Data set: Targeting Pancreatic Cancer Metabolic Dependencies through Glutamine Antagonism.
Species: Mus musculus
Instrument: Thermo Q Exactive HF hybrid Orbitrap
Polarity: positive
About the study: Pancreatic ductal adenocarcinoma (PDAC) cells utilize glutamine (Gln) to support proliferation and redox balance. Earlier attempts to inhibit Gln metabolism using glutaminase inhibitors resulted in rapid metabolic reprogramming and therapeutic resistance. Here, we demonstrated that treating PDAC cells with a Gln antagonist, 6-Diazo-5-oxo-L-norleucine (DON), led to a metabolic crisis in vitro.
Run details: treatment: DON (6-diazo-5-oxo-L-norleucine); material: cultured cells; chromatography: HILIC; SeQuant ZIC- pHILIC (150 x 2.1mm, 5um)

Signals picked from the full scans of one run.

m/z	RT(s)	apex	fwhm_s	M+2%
519.836	1488	2.3e5	14	-
612.836	1488	2.2e5	14	-
248.930	1488	2.1e5	21	-
870.700	1488	2.0e5	14	-
393.863	1488	2.0e5	16	-
742.754	1488	1.9e5	16	-
711.754	1488	1.8e5	14	-
572.804	1488	1.8e5	16	-
497.854	1488	1.8e5	11	-
968.773	1488	1.7e5	16	-
826.736	1488	1.7e5	16	-
707.809	1488	1.7e5	14	-
780.801	1488	1.5e5	16	-
954.683	1488	1.5e5	16	-
477.845	1488	1.5e5	18	-
928.754	1488	1.4e5	15	-
844.772	1488	1.3e5	19	-
528.855	1488	1.3e5	13	-
932.700	1488	1.3e5	14	-
603.817	1488	1.2e5	13	-
77.985	1488	1.2e5	13	-
778.827	1488	1.1e5	19	-
886.766	1488	1.0e5	17	-
169.980	1488	9.7e4	28	-
802.782	1488	8.8e4	14	-
791.792	1488	8.8e4	16	-
731.750	1488	8.7e4	19	-
168.985	1488	8.6e4	24	-
895.782	1488	8.3e4	11	-
729.791	1488	8.2e4	13	-
121.902	1488	8.1e4	19	-
837.718	1488	7.2e4	13	-
487.734	1488	7.2e4	17	-
866.728	1488	7.2e4	16	-
121.857	1488	6.9e4	26	-
784.732	1488	6.9e4	18	-
866.756	1488	6.8e4	18	-
121.917	1488	5.2e4	28	-
158.154	1488	5.0e4	61	-
87.238	1488	4.9e4	23	-
